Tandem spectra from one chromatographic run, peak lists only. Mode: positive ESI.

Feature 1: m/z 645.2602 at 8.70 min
+++, above 40% of base peak | 301.2090,358.3075,365.2997,537.2264,538.2258,539.2333,581.2206,607.4250
++, 10-40% | 115.9555,184.0222,219.1058,219.2207,302.2109,311.1631,317.1163,324.1403,361.2428,363.2026,366.3032,380.2895,469.2333,474.2604,509.2029,522.2116,555.2405,571.2586,573.2520,579.4340,601.2739,602.4224,608.4211,623.4464,625.4308,641.4097,643.2437,643.3721

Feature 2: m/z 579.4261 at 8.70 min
+++, above 40% of base peak | 301.2112,579.4313
++, 10-40% | 302.2136,577.4048
+, below 10% | 342.2338,449.2619,577.3077

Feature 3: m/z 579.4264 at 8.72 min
+++, above 40% of base peak | 301.2109,579.4305
++, 10-40% | 302.2151
+, below 10% | 176.0875,303.2198,576.4670,577.4048

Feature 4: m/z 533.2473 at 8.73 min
+++, above 40% of base peak | 515.2451,533.2513
++, 10-40% | 279.2332,279.2693,304.2396,313.2053,404.3429,471.1753,495.3436,500.2182,505.2623,516.2470,531.1844,531.3342,531.5215
+, below 10% | 176.0769,177.1110,239.0968,239.2353,277.0994,279.1572,281.0524,282.1612,285.2249,295.1907,301.2201,353.2885,357.2685,413.3541,472.2818,487.2114,499.2177,501.2161,514.2376,517.2499,530.3396

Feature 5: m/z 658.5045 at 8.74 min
+++, above 40% of base peak | 301.2121,380.2916
++, 10-40% | 302.2142,379.2820,381.2960,382.2983
+, below 10% | 303.2178,401.2601,403.3099,404.8397,413.3506,655.4816

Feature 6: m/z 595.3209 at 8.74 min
+++, above 40% of base peak | 595.3265
++, 10-40% | 301.2122,537.2814
+, below 10% | 49.9462,105.8762,295.1943,302.2157,313.2058,332.2379,410.2515,437.2375,460.1560,466.2210,467.2775,479.2387,479.2715,480.2485,493.2524,496.3296,509.2686,511.2983,549.2957,551.2643,551.4365,552.2647,552.4404,559.2647,566.2842,567.2968,567.3356,568.2976,577.3195,578.3141,592.5184,593.3024,593.3503

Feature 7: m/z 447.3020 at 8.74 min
+++, above 40% of base peak | 379.2838,380.2896
++, 10-40% | 111.0094,128.9599,159.1175,161.0201,167.0378,184.1346,203.1039,212.0842,221.0842,235.1385,235.1682,253.0665,277.2256,285.7263,293.1649,293.2126,294.2299,294.7333,298.6905,303.2375,303.2895,304.3476,313.2030,344.9409,381.2962,382.3640,412.7747,413.3438,413.8469,423.3544,430.3278,444.3583,445.2304,445.2989

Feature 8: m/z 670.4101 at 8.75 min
+++, above 40% of base peak | 670.4182
++, 10-40% | 410.2696,477.3442,523.3476,524.3564,593.3102,667.3501,668.3481
+, below 10% | 189.0907,265.1072,276.1266,315.1729,359.3182,371.3650,380.2891,392.2535,393.2735,395.3260,397.7950,423.2136,463.3016,505.2217,505.3396,525.3525,530.1834,551.2756,552.2723,568.2714,575.2657,576.2692,594.3210,625.4526,629.7603,652.6170,653.6252,659.7502

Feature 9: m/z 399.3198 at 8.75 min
+++, above 40% of base peak | 173.0935,399.3253
++, 10-40% | 120.9849,133.0096,141.9565,144.9826,145.0761,145.1049,149.0267,160.8686,161.1287,175.0115,176.9814,187.0111,189.0907,191.0140,191.1113,194.1070,195.1120,199.1328,214.1395,229.0467,232.2141,241.1615,271.0998,271.2342,287.2489,314.2877,315.1661,341.3081,352.1788,359.2126,374.2200,381.3159,383.2246,397.3059

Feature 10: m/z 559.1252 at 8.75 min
+++, above 40% of base peak | 301.2117
++, 10-40% | 302.2148,559.1293
+, below 10% | 303.2169

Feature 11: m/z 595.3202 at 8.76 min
+++, above 40% of base peak | 595.3271
++, 10-40% | 301.2167,313.2062
+, below 10% | 217.0988,235.1348,252.2063,264.2430,274.1429,288.1268,295.2028,296.2023,297.1896,328.1913,331.2133,331.2486,397.2795,409.1924,409.2502,421.1955,421.2322,436.2105,442.3505,503.2887,509.2858,511.2133,527.3229,537.2899,538.2968,551.2554,560.2870,567.2983,568.2893,568.3300,569.2352,579.2979,593.3806

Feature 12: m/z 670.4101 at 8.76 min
+++, above 40% of base peak | 670.4182
++, 10-40% | 434.3463,477.3460,478.3513,505.2259,523.3571,524.3538,568.2550,667.3474
+, below 10% | 156.0762,227.0663,231.0633,236.1338,245.1326,250.2474,310.3148,315.0859,344.2836,360.3189,374.2145,381.3455,386.1931,410.2664,411.2778,446.2896,479.2456,508.3618,511.1638,522.4199,551.2662,575.2701,625.2786,662.3502,666.5979,667.4036,668.3561

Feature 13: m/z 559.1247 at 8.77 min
+++, above 40% of base peak | 301.2117
++, 10-40% | 302.2129,559.1312
+, below 10% | 151.0575,153.0428,171.1136,179.1087,203.1040,247.0934,253.0857,263.7126,269.7942,275.2545,281.1197,283.2727,293.0868,297.0833,298.2156,299.0727,301.3278,303.2189,304.2194,322.2551,357.1113,358.2329,374.1036,411.2683,413.2362,429.1441,481.3435,482.1691,503.2473,512.3118,521.2878,557.2940,557.3570

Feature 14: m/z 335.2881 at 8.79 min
+++, above 40% of base peak | 333.1590,333.2775
++, 10-40% | 93.0702,105.0670,107.9651,109.1013,153.0923,163.8486,164.1213,200.9488,201.9770,218.2059,251.2025,275.2614,276.2264,287.9481,292.2292,294.2369,294.7419,295.1979,295.2444,296.2643,299.2314,303.2318,303.7374,313.2132,315.2643,317.2520,317.7946,331.2161,332.3365,333.0880,333.2043,333.2369,333.3459

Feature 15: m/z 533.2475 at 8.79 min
+++, above 40% of base peak | 515.2447,516.2516
++, 10-40% | 119.0860,167.0227,185.1193,257.1133,311.1702,329.3790,357.1907,376.7892,391.1907,443.2247,443.2556,458.2421,460.2082,461.2377,470.2571,471.1742,471.2543,472.2297,476.2106,495.3189,497.2267,500.2214,501.2263,504.2899,505.2581,514.0527,514.4786,518.2281,531.3537
+, below 10% | 361.1320,377.7827,401.9426,453.1568,471.2114

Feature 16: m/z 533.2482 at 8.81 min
+++, above 40% of base peak | 515.2439,516.2478
++, 10-40% | 339.1958,435.2566,447.2137,461.2371,462.2647,471.1808,471.2216,471.2536,472.2503,477.2244,485.1957,489.2466,490.2159,491.2984,500.2206,501.2220,505.2520,506.2223,529.8258,531.3477,531.3873,531.3954
+, below 10% | 173.0804,181.1682,225.1433,420.0815,420.2405,456.2375,476.2622,486.2106,502.2760,517.2510,518.2981,521.3473

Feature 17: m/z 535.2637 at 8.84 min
+++, above 40% of base peak | 535.2703
++, 10-40% | 435.2557,447.2163,507.2735,533.2551
+, below 10% | 136.1217,157.0548,303.1789,405.2067,419.2169,420.2271,420.2607,421.2386,433.2071,434.2059,436.2567,448.2157,448.2567,449.2248,456.2287,460.2546,461.2457,462.2371,463.2852,471.1891,476.2176,492.2534,505.2528,506.2296,508.2812,509.2794,514.5304,515.2431,516.2477,533.3588,533.4124

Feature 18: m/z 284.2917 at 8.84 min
+++, above 40% of base peak | 284.2958
++, 10-40% | 163.1552,247.2428
+, below 10% | 95.0912,97.0643,97.1007,101.0765,107.0838,110.0950,111.0798,121.1032,123.1155,127.1112,130.0994,135.1205,136.1217,139.0045,140.1519,146.0679,147.1185,151.1529,153.1315,158.1667,167.1408,177.1656,178.9995,184.1105,185.1489,199.1667,221.1199,236.9786,248.2459,265.2509,266.2655,271.9494,282.2787

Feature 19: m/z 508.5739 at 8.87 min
+++, above 40% of base peak | 132.0772,151.0892,173.1319,201.1376,205.0572,251.1327,257.1831,270.3042,278.0282,283.2626,321.2126,323.1416,329.2159,347.2329,354.1837,365.8021,371.1658,381.2326,391.2137,391.2649,429.2759,432.3409,445.2978,463.2137,465.2677,465.3409,466.3426,471.0810,471.3921,474.3739,497.5721,505.2101,506.3231
++, 10-40% | 505.3465

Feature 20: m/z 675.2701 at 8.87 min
+++, above 40% of base peak | 675.2789
++, 10-40% | 346.3086,347.3115,353.3059,601.2339,629.2402,657.2777
+, below 10% | 121.0988,139.1124,202.9168,271.2802,277.1031,280.1527,297.0934,339.2394,342.2076,348.3197,349.3090,353.2030,354.2958,355.2482,451.2939,470.2779,484.1812,507.1982,523.1705,529.2744,532.2408,563.2726,589.2460,602.2483,603.2512,604.7625,631.2798,632.2709,673.4714

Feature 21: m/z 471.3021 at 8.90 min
+++, above 40% of base peak | 100.9346,149.0197,167.9963,171.1164,173.1348,193.1243,218.1060,219.0917,233.1496,235.1534,241.0711,252.1623,255.1163,275.1590,283.1898,315.2028,326.2872,343.1845,346.3032,353.2784,386.2624,390.3315,391.3245,413.2569,428.3864,431.2581,433.2732,456.7352,457.3947,468.3653,468.5323,469.2878,469.3873

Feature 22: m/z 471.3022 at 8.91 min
+++, above 40% of base peak | 471.3089
++, 10-40% | 160.1363,469.3232
+, below 10% | 116.0500,140.9852,143.0724,150.1298,157.1076,161.1368,172.1439,180.1066,203.1017,212.1081,213.2022,218.9359,226.9559,236.1344,241.0776,247.1941,269.0533,282.2794,291.1962,293.2477,321.1814,321.2064,345.2342,383.2570,389.1848,390.3414,390.4240,391.2857,399.2464,428.3416,468.3173,469.2697

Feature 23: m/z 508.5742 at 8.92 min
+++, above 40% of base peak | 508.5815
+, below 10% | 130.0702,153.1639,165.0867,199.1138,213.1296,213.1906,217.1228,224.1314,244.0408,253.1338,256.3037,279.1784,296.2407,304.1611,321.2207,322.2166,325.9319,339.2513,354.1884,355.1742,368.2662,407.0143,420.3270,421.2169,429.3513,430.2797,457.2804,465.3348,465.4193,467.7923,485.2561,505.3368,506.2991,506.3333,506.4275

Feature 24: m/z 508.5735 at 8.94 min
+++, above 40% of base peak | 508.5802
++, 10-40% | 256.2970,359.1945
+, below 10% | 132.9319,142.0575,175.1149,181.0531,195.1292,203.0845,211.0050,214.0397,231.0636,237.1107,242.2778,271.9924,276.8684,283.3501,301.1797,301.2453,323.1851,331.1693,370.1625,371.1510,412.1895,421.2981,423.1261,431.1879,431.3491,431.3945,443.3055,452.3268,453.1483,459.2823,491.3949,506.3165,506.4175

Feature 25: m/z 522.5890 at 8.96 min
+++, above 40% of base peak | 113.1269,149.0366,169.1927,171.1033,178.9463,191.1765,270.3143,273.1027,285.0543,287.1616,325.2381,327.2350,369.1711,384.2348,388.8558,389.2464,416.2234,460.3232,476.3163,476.8700,479.3440,480.3487,501.2729,503.3246,519.2816,519.3339,519.3815,520.2357,520.3221,520.3818

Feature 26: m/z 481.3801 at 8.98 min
+++, above 40% of base peak | 481.3871
++, 10-40% | 338.2836,379.2801,400.2972,401.3087,441.2965,463.3678,478.3361,479.3515
+, below 10% | 111.1206,112.9977,133.0832,156.0960,169.0864,214.1471,235.1653,244.0836,265.2079,321.2555,327.3014,337.2812,337.3251,349.3203,359.1827,364.3248,366.3315,367.2873,378.3200,389.2167,402.2932,422.1517,442.3169,451.2306,451.3321,474.2873,479.7597

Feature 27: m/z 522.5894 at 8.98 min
+++, above 40% of base peak | 522.5961
++, 10-40% | 520.4475
+, below 10% | 157.1197,184.8836,184.9106,187.1119,187.2181,191.0334,211.0336,252.9115,267.1820,270.3093,273.8694,288.9380,315.1247,317.2054,317.2834,326.3371,385.1753,388.8494,405.8577,425.4662,441.3255,447.2739,465.3322,479.2586,485.2855,490.3095,503.3071,519.3267,519.3749,520.3365,520.3839,520.5834

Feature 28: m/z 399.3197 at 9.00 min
+++, above 40% of base peak | 109.1157,121.0989,129.9927,135.0766,137.1313,143.0839,159.1167,164.1568,199.1511,205.1940,261.2557,271.2091,281.2398,283.2258,283.2559,316.1642,332.8188,335.6859,344.1322,362.2555,363.2450,364.3154,381.3083,383.3207,388.1612,397.0335,397.1849,397.2336
++, 10-40% | 200.1087,275.1124,301.2535,316.1147

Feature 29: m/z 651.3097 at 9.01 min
+++, above 40% of base peak | 651.3187
++, 10-40% | 561.2854,589.2834
+, below 10% | 157.1021,184.0833,368.2953,392.2140,444.8651,460.1261,460.2207,461.2336,473.2404,479.8640,513.2126,515.2413,517.2580,534.2676,546.2525,562.2889,563.2943,574.2928,576.3065,588.7723,590.2822,591.2901,591.3691,592.3001,593.2944,601.2770,602.2792,607.3289,609.3911,622.3953,633.3067,635.2910,649.4419

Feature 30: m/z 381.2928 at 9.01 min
+++, above 40% of base peak | 381.2962
++, 10-40% | 122.0938
+, below 10% | 105.0647,107.9670,109.0988,109.1219,122.0577,128.0530,140.0717,145.0928,149.1312,153.1239,156.1631,177.1668,183.9618,194.1458,210.0660,229.1551,241.1231,243.1671,243.9404,245.0638,257.0553,266.1386,301.2181,303.2444,306.2957,326.2937,339.1860,355.2254,363.3028,365.2692,373.8274,378.3004,379.1590,379.3013

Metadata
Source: Cyanobacteria
Acquired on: maXis
Preparation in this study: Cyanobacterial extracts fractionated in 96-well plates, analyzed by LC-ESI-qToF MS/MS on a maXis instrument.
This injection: method: LC-ESI-qToF MS/MS, maXis
Study: Cyanobacteria
